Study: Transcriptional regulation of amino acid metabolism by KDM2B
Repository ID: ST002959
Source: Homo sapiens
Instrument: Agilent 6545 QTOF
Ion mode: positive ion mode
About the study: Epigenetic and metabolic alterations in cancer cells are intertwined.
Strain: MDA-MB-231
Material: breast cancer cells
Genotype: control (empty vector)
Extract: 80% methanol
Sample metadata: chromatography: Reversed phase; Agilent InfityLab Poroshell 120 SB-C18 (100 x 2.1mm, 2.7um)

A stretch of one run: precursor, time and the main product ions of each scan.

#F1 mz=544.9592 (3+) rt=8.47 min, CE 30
132.102   39 / 140.172   12 / 141.490   12 / 150.683   13 / 199.109   24 / 227.102   29 / 243.134   13 / 340.187   13 / 425.241   17 / 439.243   17 / 439.749   14 / 512.773   16 / 513.280   17 / 521.292   31 / 521.800   16 / 588.825   69 / 589.327   67 / 589.821   17 / 595.320   12 / 602.829   78 / 603.322   43 / 624.345   100 / 624.844   71 / 625.355   15 / 638.333   71 / 638.841   58 / 639.350   25 / 737.397   55 / 737.891   39 / 738.404   23 / 751.381   22 / 752.397   15 / 1024.552   16 / 1133.572   14

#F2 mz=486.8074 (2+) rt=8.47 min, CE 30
72.082   30 / 81.912   10 / 84.081   100 / 86.097   27 / 119.446   9 / 121.386   9 / 129.102   69 / 132.102   11 / 186.124   24 / 236.219   16 / 251.495   10 / 398.457   11 / 433.708   10 / 531.311   13 / 614.349   11 / 731.432   10 / 731.601   13 / 927.045   11

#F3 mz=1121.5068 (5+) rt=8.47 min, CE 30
387.154   100 / 388.153   19 / 542.185   11 / 670.233   18 / 687.271   11 / 1042.705   12 / 1096.223   14 / 1115.581   13 / 1138.875   16 / 1140.590   13 / 1163.584   16 / 1164.262   20 / 1220.273   14 / 1258.294   18 / 1276.610   16 / 1315.640   16 / 1338.658   18 / 2866.580   14

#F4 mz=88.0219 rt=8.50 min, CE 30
56.050   4 / 69.071   10 / 70.066   100 / 72.999   11

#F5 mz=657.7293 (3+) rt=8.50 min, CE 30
171.114   41 / 199.107   35 / 226.118   19 / 233.151   21 / 330.200   42 / 677.918   30 / 678.420   15 / 713.458   34 / 713.964   26 / 714.472   17 / 727.452   24 / 756.979   14 / 761.957   27 / 762.480   14 / 762.960   13 / 785.494   16 / 785.995   14 / 798.986   18 / 799.477   46 / 799.981   34 / 800.488   21 / 807.492   95 / 807.994   100 / 808.489   34 / 812.497   52 / 813.002   40 / 813.489   22 / 821.491   37 / 822.006   22 / 822.498   17 / 898.539   16 / 906.537   16 / 907.055   18 / 907.548   14 / 911.554   17 / 912.050   17

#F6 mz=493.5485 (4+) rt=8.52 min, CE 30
153.101   34 / 171.113   55 / 181.098   39 / 199.181   70 / 205.234   36 / 226.118   55 / 409.381   35 / 415.273   42 / 446.938   40 / 470.301   54 / 470.630   54 / 515.837   41 / 516.327   39 / 532.999   38 / 554.669   35 / 613.887   42 / 622.414   65 / 623.417   40 / 630.459   34 / 642.381   49 / 677.918   80 / 678.420   71 / 713.477   61 / 713.965   60 / 758.978   46 / 761.981   67 / 762.960   40 / 771.486   40 / 771.974   44 / 772.462   39 / 798.986   38 / 799.994   66 / 807.493   95 / 807.994   100 / 813.006   80 / 856.161   41

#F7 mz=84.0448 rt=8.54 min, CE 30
55.055   4 / 56.050   18 / 71.952   1 / 84.045   100

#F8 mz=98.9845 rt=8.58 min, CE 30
55.055   1 / 58.054   1 / 70.066   1 / 71.050   1 / 81.070   1 / 83.014   1 / 98.984   100

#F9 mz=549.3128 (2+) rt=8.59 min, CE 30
84.082   12 / 86.097   100 / 88.040   13 / 90.056   32 / 129.102   12 / 155.082   29 / 170.044   14 / 186.124   22 / 187.072   22 / 190.444   10 / 205.083   67 / 212.452   10 / 215.140   49 / 243.134   20 / 254.149   22 / 296.638   10 / 367.236   10 / 369.179   35 / 458.224   34 / 509.311   19 / 527.315   22 / 681.397   18 / 766.450   11 / 780.465   12

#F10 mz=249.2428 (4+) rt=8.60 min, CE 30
140.144   100 / 141.147   8 / 161.097   8 / 204.140   3 / 245.722   5 / 285.611   3 / 302.279   11 / 302.784   4 / 351.300   5 / 358.343   18 / 358.844   8 / 464.418   25 / 465.428   8 / 490.436   5 / 576.549   15 / 577.544   5 / 602.563   4 / 603.561   7

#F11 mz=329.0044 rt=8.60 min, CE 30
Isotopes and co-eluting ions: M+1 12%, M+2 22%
98.984   100 / 174.992   10 / 176.990   4 / 185.081   4

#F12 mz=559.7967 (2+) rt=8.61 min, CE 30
84.081   36 / 86.097   75 / 93.180   9 / 116.687   9 / 122.735   9 / 129.102   30 / 132.101   43 / 159.114   16 / 172.079   17 / 177.851   9 / 188.563   11 / 189.107   100 / 200.141   9 / 217.100   20 / 231.171   12 / 255.615   10 / 334.110   9 / 442.191   9 / 771.343   16 / 789.350   24

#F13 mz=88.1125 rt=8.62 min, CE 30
56.050   4 / 70.066   100 / 72.999   9

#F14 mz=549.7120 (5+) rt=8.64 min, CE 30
205.081   31 / 215.138   29 / 344.191   18 / 369.179   20 / 458.224   24 / 494.541   21 / 512.322   35 / 530.974   21 / 531.311   19 / 602.689   16 / 610.683   22 / 613.368   18 / 616.013   28 / 621.354   81 / 621.690   59 / 622.031   39 / 641.359   63 / 642.366   29 / 650.613   24 / 655.377   23 / 659.052   16 / 659.389   17 / 695.896   24 / 696.383   36 / 742.417   33 / 743.416   16 / 759.931   33 / 760.448   17 / 770.407   100 / 771.404   37 / 795.464   56 / 795.953   19 / 808.953   19 / 855.496   29 / 893.553   19 / 941.508   16

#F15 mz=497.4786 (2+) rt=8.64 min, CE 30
70.066   5 / 72.082   3 / 77.447   3 / 90.202   4 / 121.669   4 / 136.076   6 / 140.144   100 / 141.147   9 / 222.827   4 / 370.961   4 / 406.327   4 / 441.416   13 / 497.485   13 / 603.561   9 / 695.565   4 / 715.669   5 / 742.689   18 / 743.685   6 / 798.408   4 / 854.821   28 / 855.805   10 / 987.516   5

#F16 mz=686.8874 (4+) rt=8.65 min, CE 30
253.168   18 / 613.844   17 / 641.366   34 / 650.613   19 / 654.868   16 / 655.120   60 / 655.361   33 / 659.389   20 / 682.624   40 / 682.880   32 / 683.139   37 / 686.895   79 / 695.894   46 / 696.401   35 / 731.413   23 / 731.920   23 / 742.413   28 / 759.925   31 / 760.452   30 / 770.405   100 / 771.404   34 / 795.462   97 / 795.950   67 / 796.465   21 / 859.999   21 / 867.487   23 / 883.480   19 / 903.022   26 / 903.516   18 / 923.016   18 / 931.526   46 / 932.044   48 / 932.530   23 / 940.522   22 / 1027.544   19 / 1028.545   16

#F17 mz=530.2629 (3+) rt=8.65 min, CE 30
110.251   16 / 111.850   17 / 136.076   100 / 177.086   83 / 201.125   21 / 235.145   36 / 263.219   20 / 267.134   29 / 287.151   37 / 372.887   19 / 599.308   24 / 627.810   34 / 628.303   56 / 628.796   31 / 636.310   44 / 636.813   27 / 662.839   27 / 665.339   30 / 682.376   31 / 1433.541   11 / 1433.644   22

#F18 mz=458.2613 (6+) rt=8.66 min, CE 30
197.128   29 / 215.138   32 / 218.150   30 / 253.165   100 / 270.191   99 / 383.282   31 / 462.260   37 / 466.522   67 / 466.771   44 / 484.324   29 / 512.322   88 / 530.638   51 / 530.974   35 / 539.976   30 / 543.048   28 / 573.315   43 / 613.368   36 / 614.681   30 / 616.347   29 / 621.355   33 / 622.341   30 / 631.842   32 / 641.363   90 / 642.366   28 / 695.896   65 / 696.401   69 / 696.889   31 / 697.395   37 / 731.413   44 / 731.920   32 / 743.416   39 / 760.448   32 / 770.409   68 / 795.464   63 / 795.953   63 / 796.465   30

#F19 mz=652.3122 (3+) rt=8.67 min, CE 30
159.059   48 / 170.027   23 / 171.113   69 / 187.052   49 / 199.106   34 / 205.064   54 / 226.118   26 / 239.149   41 / 240.134   33 / 244.129   29 / 249.099   26 / 261.157   34 / 266.127   51 / 286.124   63 / 296.125   34 / 314.137   100 / 372.184   27 / 394.221   42 / 413.202   23 / 526.281   81 / 528.235   37 / 562.799   21 / 663.341   46 / 696.331   22 / 712.339   25 / 760.368   29 / 760.865   46 / 777.886   52 / 783.368   22 / 810.396   42 / 826.405   50 / 843.427   24 / 864.418   27 / 996.495   29 / 997.480   21 / 1126.546   40

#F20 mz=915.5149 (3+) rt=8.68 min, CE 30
253.164   8 / 614.335   3 / 735.085   3 / 752.397   3 / 767.416   4 / 767.739   3 / 768.082   3 / 773.093   4 / 843.474   3 / 867.148   10 / 867.486   11 / 867.802   6 / 872.824   24 / 873.158   42 / 873.479   33 / 873.822   9 / 874.165   5 / 896.830   3 / 902.512   3 / 904.495   4 / 909.831   23 / 910.173   32 / 910.510   21 / 910.849   13 / 911.189   6 / 915.510   100 / 988.576   4 / 1053.583   4 / 1118.094   4 / 1226.646   3 / 1238.176   3 / 1238.672   6 / 1419.843   3 / 1562.334   3 / 2122.024   3 / 2153.333   3

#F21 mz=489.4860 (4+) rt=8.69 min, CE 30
156.078   100 / 159.059   71 / 171.113   47 / 187.052   52 / 331.141   53 / 439.007   49 / 1034.200   61 / 1269.717   75 / 1341.031   58

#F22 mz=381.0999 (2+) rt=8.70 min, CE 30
70.066   4 / 114.038   13 / 116.071   4 / 122.028   3 / 130.050   12 / 160.043   100 / 161.046   5 / 176.071   9 / 177.033   15 / 217.064   15 / 220.042   6 / 221.130   6 / 231.045   17 / 235.022   9 / 295.074   5 / 298.053   22 / 354.837   5

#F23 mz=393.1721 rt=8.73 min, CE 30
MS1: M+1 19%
58.066   4 / 86.097   12 / 115.076   3 / 116.071   3 / 120.081   4 / 149.023   5 / 150.027   4 / 237.083   5 / 251.087   3 / 292.125   40 / 329.178   5 / 349.181   100 / 350.185   10 / 375.164   9 / 393.170   66

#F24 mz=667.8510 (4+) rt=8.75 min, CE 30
217.082   25 / 232.111   44 / 235.091   77 / 259.104   23 / 261.622   23 / 407.916   24 / 483.758   69 / 484.273   24 / 503.399   22 / 507.777   25 / 543.312   33 / 693.707   48 / 694.036   45 / 694.383   39 / 839.445   30 / 966.518   100 / 1040.060   32 / 1041.047   33 / 1122.647   32 / 1677.901   30 / 1732.454   28

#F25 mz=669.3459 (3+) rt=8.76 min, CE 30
143.117   18 / 147.113   21 / 148.060   16 / 171.113   18 / 213.088   44 / 226.119   100 / 244.129   69 / 260.195   22 / 295.579   17 / 340.341   18 / 388.291   25 / 401.149   19 / 429.059   17 / 459.333   29 / 485.549   21 / 530.198   58 / 587.423   32 / 658.283   18 / 685.685   19 / 694.366   21 / 702.454   35 / 757.335   28 / 773.318   38 / 788.740   19 / 790.445   17 / 825.437   21 / 849.524   20 / 858.375   17 / 861.484   21 / 886.377   70 / 887.379   24 / 936.541   44 / 937.548   36 / 1007.596   58 / 1008.598   42 / 1249.744   20

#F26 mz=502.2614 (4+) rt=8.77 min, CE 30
147.113   26 / 159.078   23 / 179.808   20 / 185.128   26 / 187.072   28 / 187.239   23 / 207.113   32 / 213.085   30 / 226.118   81 / 260.195   33 / 300.182   35 / 468.776   58 / 504.300   63 / 530.186   27 / 549.270   26 / 569.261   100 / 587.423   40 / 702.454   65 / 861.484   29 / 886.377   26 / 937.548   28 / 1007.596   35 / 1135.565   25 / 2003.719   30

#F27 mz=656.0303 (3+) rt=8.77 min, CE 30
136.074   25 / 173.128   75 / 180.113   23 / 208.109   86 / 283.146   69 / 296.125   22 / 311.138   56 / 459.941   20 / 514.296   34 / 514.628   48 / 589.997   22 / 644.363   35 / 650.031   60 / 650.363   88 / 650.691   77 / 651.023   43 / 651.369   27 / 659.373   40 / 659.887   54 / 680.402   57 / 680.891   50 / 681.396   56 / 689.395   30 / 713.892   21 / 750.424   24 / 759.454   22 / 762.415   96 / 762.920   71 / 770.938   80 / 771.441   100 / 771.933   28 / 862.469   37 / 862.973   22 / 871.012   21 / 871.499   27 / 1671.012   20

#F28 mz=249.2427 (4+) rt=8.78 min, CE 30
72.099   4 / 140.144   100 / 141.147   11 / 161.097   8 / 162.098   3 / 204.137   9 / 245.722   4 / 302.278   11 / 302.784   6 / 351.301   4 / 358.343   21 / 358.845   8 / 359.349   4 / 464.418   26 / 465.416   6 / 490.436   4 / 576.548   15 / 577.544   4 / 603.547   7

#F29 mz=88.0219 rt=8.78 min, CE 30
56.050   4 / 69.071   9 / 70.066   100 / 72.999   12

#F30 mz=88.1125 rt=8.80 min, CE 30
56.050   4 / 69.071   3 / 70.066   100 / 72.999   10

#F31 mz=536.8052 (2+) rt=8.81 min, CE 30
84.081   7 / 86.097   68 / 129.102   11 / 130.087   10 / 136.076   6 / 147.113   17 / 154.223   4 / 160.364   5 / 161.916   4 / 183.149   74 / 196.771   4 / 211.144   28 / 224.234   5 / 268.164   6 / 326.168   33 / 367.196   16 / 438.232   20 / 460.259   8 / 480.265   17 / 488.250   8 / 489.757   6 / 634.353   100 / 635.351   23 / 749.379   43 / 750.385   16 / 772.808   5 / 862.476   32 / 863.479   6 / 864.466   6 / 948.174   6 / 959.518   8 / 960.505   6 / 994.499   6

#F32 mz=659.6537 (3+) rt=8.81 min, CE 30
136.076   65 / 154.892   20 / 191.334   19 / 210.093   21 / 220.340   22 / 226.118   31 / 244.129   25 / 251.106   25 / 254.114   23 / 260.770   23 / 359.155   29 / 448.466   24 / 733.293   40 / 750.307   35 / 756.426   31 / 800.402   31 / 800.896   32 / 805.885   31 / 814.900   26 / 815.407   27 / 885.477   43 / 956.508   72 / 1027.545   32 / 1114.557   96 / 1115.581   100 / 1227.665   42

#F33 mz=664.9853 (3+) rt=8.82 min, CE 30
209.091   39 / 226.118   87 / 240.519   35 / 267.101   39 / 274.272   32 / 507.181   38 / 745.883   46 / 750.307   58 / 772.421   54 / 901.433   39 / 972.502   46 / 1066.580   99 / 1130.573   100

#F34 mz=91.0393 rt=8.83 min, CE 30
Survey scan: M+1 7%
58.034   5 / 59.031   37 / 70.066   8 / 72.082   100 / 73.046   20 / 77.041   15

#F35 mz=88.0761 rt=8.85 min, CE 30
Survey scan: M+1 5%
56.050   1 / 69.071   2 / 70.066   25 / 72.999   3 / 88.076   100

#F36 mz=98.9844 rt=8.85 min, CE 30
51.063   1 / 55.055   2 / 58.066   1 / 70.066   1 / 71.050   2 / 81.071   1 / 83.086   2 / 98.984   100

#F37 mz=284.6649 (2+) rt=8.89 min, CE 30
58.066   9 / 72.082   28 / 120.081   100 / 121.085   7 / 140.144   9 / 166.087   16 / 245.127   4 / 256.178   3 / 287.151   34 / 288.155   6 / 304.178   26 / 375.254   5 / 421.253   28 / 422.263   5

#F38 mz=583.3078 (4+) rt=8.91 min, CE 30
171.113   14 / 175.090   5 / 228.135   27 / 299.173   8 / 313.225   5 / 337.189   5 / 358.710   6 / 359.206   5 / 508.320   4 / 551.917   7 / 619.362   8 / 698.392   5 / 699.374   6 / 702.348   5 / 716.411   100 / 717.415   32 / 718.418   9 / 807.450   5 / 815.469   16 / 816.491   8 / 858.948   8 / 886.498   26 / 887.512   15 / 894.466   7 / 894.974   9 / 959.997   7 / 960.505   9 / 960.985   5 / 976.397   5 / 995.511   8 / 1014.609   13 / 1015.622   7 / 1090.463   5 / 1127.694   6 / 1203.548   6 / 1204.538   7

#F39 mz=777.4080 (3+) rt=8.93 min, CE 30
171.113   13 / 200.139   6 / 228.134   40 / 299.173   14 / 313.225   14 / 359.206   8 / 430.216   7 / 601.233   5 / 619.347   6 / 629.215   6 / 699.374   8 / 716.411   100 / 717.414   30 / 807.450   7 / 807.950   6 / 815.474   20 / 886.501   30 / 887.529   12 / 894.466   9 / 894.974   8 / 959.997   10 / 960.985   10 / 995.511   11 / 996.018   12 / 1014.609   19 / 1015.622   9 / 1061.477   6 / 1109.562   16 / 1127.694   11 / 1203.548   12 / 1204.538   7 / 1361.810   8 / 1362.811   10 / 1852.878   6 / 1924.884   6 / 2086.143   5

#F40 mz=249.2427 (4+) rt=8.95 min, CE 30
71.706   4 / 84.082   4 / 105.034   5 / 140.144   100 / 141.147   8 / 161.096   11 / 195.104   4 / 196.105   3 / 204.137   3 / 214.115   4 / 245.722   3 / 302.280   9 / 302.784   6 / 315.291   6 / 351.294   3 / 358.343   18 / 358.845   10 / 464.418   25 / 465.425   7 / 490.436   7 / 576.542   12 / 577.544   4 / 602.563   6 / 603.561   5
